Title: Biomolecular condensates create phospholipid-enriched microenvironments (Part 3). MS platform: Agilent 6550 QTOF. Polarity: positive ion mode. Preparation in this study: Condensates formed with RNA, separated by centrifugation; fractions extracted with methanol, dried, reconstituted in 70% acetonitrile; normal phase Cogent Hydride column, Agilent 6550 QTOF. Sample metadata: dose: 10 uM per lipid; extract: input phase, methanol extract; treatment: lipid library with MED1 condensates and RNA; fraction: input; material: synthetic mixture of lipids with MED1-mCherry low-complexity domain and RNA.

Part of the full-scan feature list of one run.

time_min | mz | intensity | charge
10.12 | 137.096 | 4.2e4 | -
10.13 | 242.284 | 4.2e4 | 1
10.13 | 226.180 | 3.9e4 | -
10.13 | 372.346 | 3.4e4 | 1
10.15 | 279.207 | 5.2e5 | 1
10.17 | 496.341 | 5.2e5 | 1
10.18 | 278.232 | 1.2e5 | -
10.18 | 274.274 | 6.8e4 | 1
10.20 | 155.081 | 1.2e5 | -
10.20 | 316.084 | 4.0e4 | -
10.22 | 353.146 | 1.7e5 | 1
10.23 | 330.197 | 3.8e4 | -
10.27 | 344.213 | 3.9e5 | 1
10.28 | 122.097 | 2.8e5 | 1
10.32 | 358.229 | 1.1e6 | 1
10.32 | 316.080 | 3.9e4 | -
10.32 | 249.073 | 3.3e4 | -
10.33 | 607.159 | 3.8e5 | 1
10.33 | 284.331 | 6.7e4 | -
10.33 | 899.249 | 4.1e4 | 1
10.35 | 293.170 | 1.1e6 | -
10.35 | 173.092 | 5.2e4 | -
10.38 | 372.245 | 1.2e6 | 1
10.41 | 277.192 | 8.4e6 | 1
10.41 | 182.190 | 1.3e5 | -
10.43 | 130.159 | 4.9e5 | 1
10.43 | 275.176 | 1.5e5 | 1
10.43 | 234.109 | 7.1e4 | -
10.43 | 125.071 | 5.5e4 | -
10.46 | 335.233 | 3.1e5 | 1
10.46 | 185.165 | 3.7e4 | -
10.48 | 118.086 | 1.2e5 | -
10.48 | 222.149 | 3.5e4 | -
10.48 | 222.114 | 3.3e4 | -
10.50 | 138.091 | 8.3e4 | -
10.51 | 139.123 | 3.3e4 | -
10.53 | 235.180 | 8.6e4 | -
10.56 | 331.046 | 3.6e5 | 1
10.56 | 184.046 | 7.4e4 | -
10.56 | 149.010 | 6.9e4 | -
10.58 | 623.137 | 7.8e5 | 1
10.58 | 953.174 | 1.8e5 | 1
10.58 | 661.083 | 8.3e4 | -
10.58 | 371.076 | 4.8e4 | -
10.58 | 1283.208 | 3.4e4 | -
10.61 | 210.134 | 9.3e4 | -
10.63 | 915.227 | 3.4e5 | 1
10.63 | 239.176 | 8.3e4 | -
10.66 | 122.097 | 1.4e6 | 1
10.66 | 192.160 | 9.0e4 | -
10.66 | 391.085 | 3.5e4 | -
10.68 | 368.255 | 3.3e4 | -
10.70 | 351.152 | 9.8e5 | 1
10.70 | 307.125 | 7.1e5 | 1
10.70 | 59.060 | 1.5e5 | -
10.70 | 937.208 | 4.2e4 | -
10.71 | 315.081 | 9.5e5 | 1
10.86 | 132.066 | 1.5e5 | -
10.88 | 293.101 | 2.4e7 | 1
10.88 | 160.061 | 3.9e5 | 1
10.88 | 247.093 | 6.5e4 | -
10.98 | 331.046 | 1.6e5 | -
10.99 | 235.093 | 2.8e6 | 1
10.99 | 237.106 | 4.7e4 | -
11.13 | 187.072 | 1.1e6 | 1
11.13 | 249.109 | 2.3e5 | 1
11.14 | 118.086 | 4.1e5 | 1
11.14 | 176.140 | 3.6e4 | -
11.24 | 178.107 | 4.0e4 | -
11.26 | 177.087 | 1.8e5 | -
11.26 | 592.373 | 5.1e4 | 2
11.26 | 369.257 | 4.1e4 | -
11.28 | 352.232 | 3.8e4 | -
11.36 | 295.204 | 3.2e4 | -
11.37 | 191.103 | 4.5e4 | -
11.41 | 351.228 | 1.7e5 | -
11.42 | 335.233 | 4.0e4 | -
11.47 | 614.387 | 5.2e4 | 2
11.51 | 352.155 | 8.5e4 | -
11.66 | 636.400 | 4.7e4 | 2
11.74 | 428.216 | 9.8e4 | 1
11.76 | 370.164 | 3.7e6 | 1
11.76 | 448.140 | 2.3e5 | 1
11.76 | 184.073 | 4.0e4 | -
11.77 | 191.103 | 1.6e5 | 1
11.84 | 277.191 | 2.1e5 | 1
11.90 | 658.413 | 4.1e4 | 2
12.00 | 148.097 | 1.3e5 | -
12.02 | 368.255 | 1.7e5 | -
12.04 | 59.060 | 2.7e5 | -
12.05 | 365.167 | 1.7e5 | 1
12.05 | 412.282 | 7.6e4 | 1
12.07 | 680.426 | 3.3e4 | 2
12.09 | 177.088 | 8.6e5 | 1
12.13 | 367.094 | 5.3e4 | -
12.22 | 205.119 | 1.1e5 | -
12.42 | 294.204 | 7.6e4 | -
12.62 | 129.066 | 4.2e5 | 1
13.04 | 314.136 | 7.7e4 | -
13.08 | 224.129 | 3.3e5 | 1
